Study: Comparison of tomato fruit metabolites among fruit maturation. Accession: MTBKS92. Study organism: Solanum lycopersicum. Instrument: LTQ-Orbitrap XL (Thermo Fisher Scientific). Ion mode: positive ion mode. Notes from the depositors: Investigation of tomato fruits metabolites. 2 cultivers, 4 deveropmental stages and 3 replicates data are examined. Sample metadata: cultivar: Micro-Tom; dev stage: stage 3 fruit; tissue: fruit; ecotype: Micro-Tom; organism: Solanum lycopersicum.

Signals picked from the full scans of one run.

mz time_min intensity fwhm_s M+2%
199.180 9.93 6.6e4 15 -
179.070 9.93 6.2e4 29 -
404.191 9.93 6.1e4 17 -
307.092 10.03 7.3e4 17 -
368.156 10.03 4.6e4 11 -
165.055 10.06 2.9e5 13 -
327.107 10.06 2.2e5 15 -
230.175 10.06 7.9e4 13 -
334.222 10.06 4.9e4 172 -
344.134 10.09 1.4e5 17 -
388.160 10.09 1.0e5 11 -
191.070 10.09 1.0e5 11 -
147.044 10.09 4.5e4 13 -
984.356 10.12 2.4e5 9 18
244.118 10.12 1.5e5 26 -
258.170 10.12 1.2e5 13 -
391.196 10.12 9.3e4 13 -
408.223 10.12 8.7e4 15 -
373.186 10.12 6.7e4 11 -
172.153 10.12 5.2e4 191 -
534.182 10.16 1.1e5 16 -
193.122 10.16 6.7e4 15 -
502.239 10.19 3.0e5 14 -
366.177 10.19 1.1e5 12 -
566.281 10.19 8.1e4 15 -
406.164 10.22 4.1e5 50 -
193.086 10.22 1.4e5 12 -
390.176 10.22 1.1e5 14 -
313.139 10.22 5.3e4 13 -
199.176 10.22 5.2e4 32 -
822.303 10.24 1.6e5 13 10
351.201 10.24 7.1e4 12 -
333.191 10.24 5.5e4 10 -
171.138 10.24 4.7e4 12 -
353.087 10.24 4.7e4 25 -
483.243 10.27 8.0e4 12 -
327.455 10.27 6.0e4 13 -
439.055 10.27 5.6e4 17 -
510.182 10.30 1.6e5 14 -
454.019 10.30 1.4e5 33 -
153.127 10.30 1.1e5 15 -
455.027 10.30 1.0e5 28 -
327.450 10.30 5.4e4 8 -
443.100 10.32 7.2e4 20 -
199.179 10.32 7.1e4 25 -
733.156 10.32 4.5e4 20 -
797.195 10.35 8.2e4 16 -
191.107 10.37 1.5e5 9 -
371.170 10.37 9.9e4 13 -
411.162 10.37 9.3e4 16 -
796.187 10.37 6.4e4 19 -
217.542 10.37 5.7e4 26 -
394.243 10.37 5.7e4 12 -
434.238 10.39 2.4e5 18 -
536.197 10.39 1.3e5 18 -
560.111 10.39 6.2e4 14 -
355.041 10.39 4.6e4 12 -
391.115 10.39 4.6e4 19 -
760.302 10.42 4.2e5 14 12
794.381 10.42 4.0e5 13 9
131.086 10.42 2.7e5 16 -
389.181 10.42 2.6e5 20 -
327.464 10.42 6.7e4 13 -
393.058 10.42 6.0e4 18 -
262.201 10.42 4.9e4 10 -
355.091 10.44 2.8e5 13 -
551.123 10.44 9.4e4 17 -
181.050 10.44 7.5e4 30 -
543.134 10.44 6.7e4 17 -
406.223 10.44 6.0e4 13 -
209.113 10.44 5.9e4 11 -
754.165 10.44 4.8e4 17 -
226.547 10.44 4.6e4 28 -
549.254 10.47 2.1e5 13 -
374.076 10.47 1.2e5 20 -
209.121 10.47 9.2e4 11 -
406.218 10.47 8.9e4 11 -
387.201 10.47 8.3e4 13 -
235.175 10.47 6.4e4 11 -
235.185 10.47 6.4e4 10 -
235.176 10.47 5.8e4 13 -
532.250 10.47 4.9e4 10 -
400.160 10.49 4.0e5 14 -
382.062 10.49 1.3e5 17 -
197.081 10.49 1.1e5 37 -
963.376 10.49 1.0e5 21 18
566.281 10.49 8.5e4 14 -
1087.251 10.49 5.9e4 13 -
559.109 10.51 2.0e5 16 -
731.180 10.51 1.6e5 17 -
377.084 10.51 1.4e5 28 -
753.162 10.51 1.3e5 20 -
225.528 10.51 9.2e4 26 -
728.171 10.51 8.5e4 14 -
762.109 10.51 8.2e4 23 -
145.028 10.51 7.6e4 13 -
1116.204 10.51 6.6e4 18 -
551.625 10.51 5.4e4 18 -
486.197 10.51 5.0e4 13 -
274.201 10.54 8.9e4 20 -
355.068 10.54 7.3e4 17 -
355.148 10.54 6.1e4 13 -
774.282 10.56 2.5e5 10 -
425.066 10.56 6.2e4 27 -
355.044 10.56 4.5e4 20 -
808.360 10.58 1.7e5 10 -
419.073 10.58 8.8e4 30 -
238.055 10.58 5.7e4 26 -
295.102 10.61 2.1e5 14 -
822.339 10.61 1.3e5 8 -
448.218 10.61 8.9e4 14 -
218.102 10.61 8.1e4 16 -
403.160 10.61 7.3e4 20 -
271.118 10.61 4.5e4 17 -
185.117 10.63 5.6e4 27 -
276.181 10.65 2.4e5 16 -
508.202 10.65 1.6e5 13 -
725.313 10.65 6.1e4 10 -
806.308 10.65 5.3e4 9 -
177.055 10.68 7.0e4 14 -
160.133 10.70 2.1e5 14 -
322.186 10.70 1.7e5 14 -
565.291 10.73 2.0e5 13 -
340.160 10.73 1.6e5 20 -
377.196 10.73 1.4e5 11 -
407.191 10.73 4.9e4 11 -
241.107 10.78 4.1e5 14 -
522.218 10.78 1.9e5 14 -
223.097 10.78 8.5e4 15 -
852.313 10.78 8.3e4 10 -
344.170 10.78 6.0e4 14 -
177.034 10.78 5.3e4 40 -
511.695 10.78 5.1e4 8 -
295.165 10.81 3.0e5 11 -
125.986 10.81 5.3e4 40 -
500.270 10.84 7.1e4 12 -
822.303 10.84 5.4e4 13 -
568.260 10.87 3.8e5 17 -
335.134 10.87 3.3e5 15 -
353.144 10.87 2.7e5 13 -
177.112 10.87 1.2e5 15 -
457.112 10.87 7.2e4 13 -
159.102 10.87 6.4e4 16 -
434.238 10.91 1.7e5 13 -
199.181 10.91 1.1e5 28 -
773.214 10.91 6.8e4 13 -
177.167 10.91 5.2e4 18 -
167.013 10.91 5.1e4 36 -
340.197 10.91 4.5e4 13 -
131.086 10.94 7.9e4 11 -
411.162 10.94 5.5e4 13 -
318.227 10.97 6.0e4 27 -
157.086 11.00 1.6e5 16 -
337.149 11.00 7.7e4 15 -
391.068 11.00 4.8e4 11 -
549.254 11.03 2.0e5 13 -
387.201 11.03 1.3e5 13 -
382.207 11.03 8.4e4 15 -
359.131 11.03 6.2e4 15 -
207.138 11.03 5.0e4 11 -
235.176 11.03 4.9e4 31 -
380.191 11.06 7.4e4 20 -
406.171 11.06 4.6e4 13 -
374.145 11.09 3.5e5 13 -
391.196 11.09 7.5e4 9 -
400.218 11.09 6.0e4 11 -
408.223 11.12 1.3e5 13 -
282.097 11.12 5.2e4 16 -
432.186 11.15 5.4e4 14 -
132.102 11.18 2.5e5 19 -
284.018 11.18 1.9e5 26 31
207.065 11.18 1.2e5 13 -
387.128 11.18 1.2e5 13 -
159.029 11.18 9.6e4 34 -
207.102 11.18 6.4e4 16 -
118.086 11.18 5.3e4 59 -
180.087 11.21 3.7e5 34 -
394.243 11.21 2.2e5 12 -
251.175 11.21 7.8e4 31 -
510.182 11.21 6.8e4 11 -
332.207 11.21 5.5e4 80 -
279.988 11.21 4.5e4 33 -
198.097 11.24 3.5e5 32 -
276.217 11.24 2.0e5 18 -
232.191 11.24 8.8e4 12 -
309.004 11.24 7.3e4 60 -
179.070 11.24 6.6e4 20 -
406.243 11.24 5.3e4 14 -
409.110 11.24 5.2e4 16 -
273.133 11.24 4.6e4 34 -
235.186 11.24 4.5e4 64 -
177.167 11.27 3.7e5 7 -
143.034 11.27 2.8e5 34 -
282.021 11.27 2.1e5 34 -
104.071 11.27 1.3e5 29 -
188.092 11.27 7.7e4 31 -
144.066 11.27 7.0e4 32 -
287.149 11.27 5.7e4 33 -
414.045 11.27 5.7e4 31 -
199.096 11.27 5.0e4 40 -
327.485 11.27 4.7e4 14 -
169.155 11.30 1.7e5 4 -
162.076 11.30 1.1e5 33 -
161.044 11.30 1.1e5 31 -
362.181 11.30 8.2e4 15 -
223.118 11.30 7.8e4 31 -
170.081 11.30 7.6e4 32 -
113.023 11.30 4.8e4 33 -
280.995 11.30 4.6e4 38 -
116.071 11.30 4.6e4 33 -
186.076 11.32 5.0e4 31 -
456.136 11.34 1.0e5 13 -
385.092 11.34 8.3e4 31 -
285.133 11.34 5.0e4 15 -
325.113 11.36 1.1e5 29 -
400.257 11.36 1.0e5 9 -
251.034 11.36 4.5e4 47 -
390.741 11.38 1.5e5 11 -
279.243 11.38 1.2e5 14 -
311.001 11.38 7.5e4 31 -
290.160 11.38 5.2e4 66 -
258.194 11.38 5.0e4 13 -
129.139 11.41 4.2e5 16 -
177.666 11.41 1.3e5 14 -
133.101 11.41 7.3e4 16 -
276.180 11.43 2.7e5 13 -
204.087 11.43 2.6e5 34 -
211.133 11.43 1.6e5 13 -
548.197 11.43 1.0e5 13 -
112.112 11.43 9.8e4 17 -
354.325 11.43 8.7e4 16 -
146.053 11.43 8.1e4 30 -
125.023 11.43 7.2e4 32 -
428.155 11.43 6.7e4 13 -
123.055 11.45 3.1e5 32 -
128.071 11.45 1.4e5 32 -
177.170 11.45 1.4e5 14 -
177.165 11.45 1.2e5 6 -
212.092 11.45 1.1e5 32 -
146.081 11.45 5.3e4 30 -
475.211 11.45 5.2e4 12 -
353.320 11.45 5.2e4 13 -
254.102 11.45 4.9e4 25 -
597.181 11.47 3.7e5 14 6
556.148 11.47 2.3e5 16 -
273.076 11.47 1.5e5 29 -
391.196 11.47 6.2e4 13 -
374.145 11.49 2.3e5 17 -
177.055 11.49 2.2e5 14 -
407.155 11.49 1.1e5 13 -
193.122 11.49 5.9e4 17 -
373.186 11.49 5.7e4 12 -
232.191 11.49 5.7e4 14 -
379.100 11.49 5.2e4 17 -
394.243 11.51 2.0e5 12 -
166.086 11.51 1.7e5 32 -
442.192 11.51 1.1e5 12 -
408.223 11.51 1.1e5 13 -
367.196 11.51 8.0e4 10 -
822.303 11.51 6.0e4 11 -
210.076 11.51 5.6e4 25 -
200.044 11.51 5.2e4 29 -
371.254 11.54 1.6e5 12 -
187.133 11.54 6.5e4 16 -
394.207 11.54 4.7e4 12 -
476.140 11.56 1.1e5 13 -
197.117 11.56 7.0e4 22 -
435.242 11.56 4.8e4 26 -
422.202 11.58 1.4e5 13 -
534.182 11.58 1.0e5 13 -
115.039 11.58 8.8e4 32 -
389.155 11.58 8.4e4 14 -
130.526 11.58 6.6e4 33 -
163.060 11.61 4.1e5 32 -
194.081 11.61 3.6e5 32 -
202.090 11.61 3.2e5 38 -
411.162 11.61 1.8e5 25 -
353.171 11.61 1.4e5 10 -
109.028 11.61 1.1e5 28 -
199.181 11.61 9.0e4 21 -
126.055 11.61 6.4e4 39 -
427.136 11.61 4.7e4 26 -
129.055 11.61 4.4e4 37 -
432.259 11.63 1.2e5 18 -
308.113 11.63 7.7e4 14 -
226.152 11.63 5.9e4 16 -
274.201 11.65 3.3e5 15 -
442.228 11.65 9.4e4 12 -
506.187 11.65 5.6e4 12 -
193.071 11.65 5.3e4 23 -
163.039 11.68 3.2e5 16 -
161.149 11.68 1.8e5 16 -
369.191 11.70 1.7e5 13 -
295.102 11.70 8.7e4 12 -
149.096 11.70 5.0e4 18 -
368.259 11.70 4.9e4 11 -
577.967 11.70 4.5e4 12 -
433.145 11.70 4.5e4 15 -
307.165 11.73 3.3e5 13 -
792.401 11.73 1.0e5 11 -
251.149 11.73 7.1e4 12 -
413.139 11.73 7.1e4 14 -
474.281 11.73 4.5e4 9 -
209.117 11.75 3.5e5 15 -
434.238 11.75 1.9e5 25 -
443.100 11.75 1.5e5 12 -
442.092 11.75 1.3e5 12 -
191.107 11.75 1.2e5 21 -
788.391 11.75 9.6e4 11 -
565.341 11.75 7.3e4 9 -
214.067 11.75 7.3e4 12 -
760.302 11.75 5.5e4 8 -
427.127 11.75 5.2e4 14 -
432.223 11.75 5.2e4 18 -
383.191 11.75 4.6e4 14 -
404.191 11.80 1.3e5 11 18
329.105 11.80 8.2e4 17 -
364.142 11.80 6.4e4 14 -
187.123 11.80 4.9e4 14 -
195.088 11.83 2.9e5 50 -
225.112 11.83 1.3e5 12 -
387.165 11.83 8.4e4 14 -
340.160 11.86 1.8e5 14 -
556.239 11.86 1.4e5 11 -
392.191 11.86 1.4e5 12 -
213.112 11.86 6.8e4 16 -
231.113 11.86 4.7e4 14 -
341.138 11.88 8.1e4 11 -
246.170 11.88 7.6e4 53 -
158.003 11.91 2.2e5 57 -
474.260 11.91 8.2e4 13 -
464.213 11.91 7.2e4 13 -
404.228 11.93 4.1e5 11 -
201.008 11.93 1.9e5 70 -
189.127 11.96 3.2e5 11 -
382.207 11.96 1.3e5 11 -
304.175 11.96 7.7e4 19 -
167.013 11.96 7.6e4 56 -
185.117 11.96 6.0e4 21 -
235.176 11.96 6.0e4 25 -
182.985 11.99 1.5e5 219 -
276.217 12.02 4.0e5 23 -
125.986 12.02 9.2e4 51 -
184.175 12.02 5.2e4 12 -
440.149 12.02 5.1e4 8 -
487.192 12.04 3.2e5 12 -
627.156 12.04 7.9e4 10 -
153.127 12.04 5.9e4 15 -
232.154 12.04 4.7e4 57 -
504.219 12.07 1.5e5 12 -
437.202 12.07 1.5e5 12 -
325.139 12.07 1.4e5 12 -
419.191 12.07 6.6e4 13 -
454.228 12.07 6.5e4 10 -
391.196 12.10 9.0e4 12 -
177.034 12.10 6.8e4 56 -
373.186 12.10 6.5e4 12 -
340.197 12.10 5.0e4 12 -
462.176 12.13 3.6e5 12 7
207.065 12.13 1.7e5 9 -
193.122 12.13 5.1e4 15 -
327.440 12.13 5.1e4 9 -
155.003 12.13 5.1e4 56 -
388.254 12.13 5.1e4 19 -
199.184 12.13 4.9e4 22 -
387.128 12.16 3.1e5 14 -
404.155 12.16 2.4e5 14 -
141.959 12.16 1.4e5 168 -
596.255 12.16 7.8e4 11 -
230.175 12.19 1.9e5 14 -
613.170 12.19 7.4e4 11 -
406.243 12.19 5.9e4 24 -
499.145 12.19 4.8e4 13 -
535.238 12.19 4.7e4 11 -
244.154 12.19 4.7e4 36 -
626.229 12.19 4.6e4 11 -
390.643 12.22 7.5e4 7 -
524.234 12.25 9.6e4 13 -
356.191 12.25 9.0e4 17 -
475.211 12.25 8.0e4 26 -
584.255 12.25 7.7e4 9 -
354.191 12.25 5.0e4 11 -
320.243 12.28 2.0e5 13 -
400.218 12.28 1.3e5 13 -
390.139 12.28 7.0e4 13 -
193.086 12.28 6.5e4 22 -
124.015 12.28 5.6e4 194 -
556.148 12.31 4.3e5 17 -
480.171 12.31 7.6e4 11 -
199.187 12.31 4.7e4 11 -
195.088 12.34 4.1e5 33 -
816.350 12.34 1.5e5 11 -
290.196 12.37 7.9e4 48 -
235.186 12.37 5.1e4 26 -
197.081 12.41 2.5e5 22 -
404.191 12.41 9.6e4 13 -
318.191 12.41 7.1e4 224 -
199.096 12.41 6.2e4 22 -
346.222 12.41 5.4e4 213 -
236.178 12.41 5.1e4 27 -
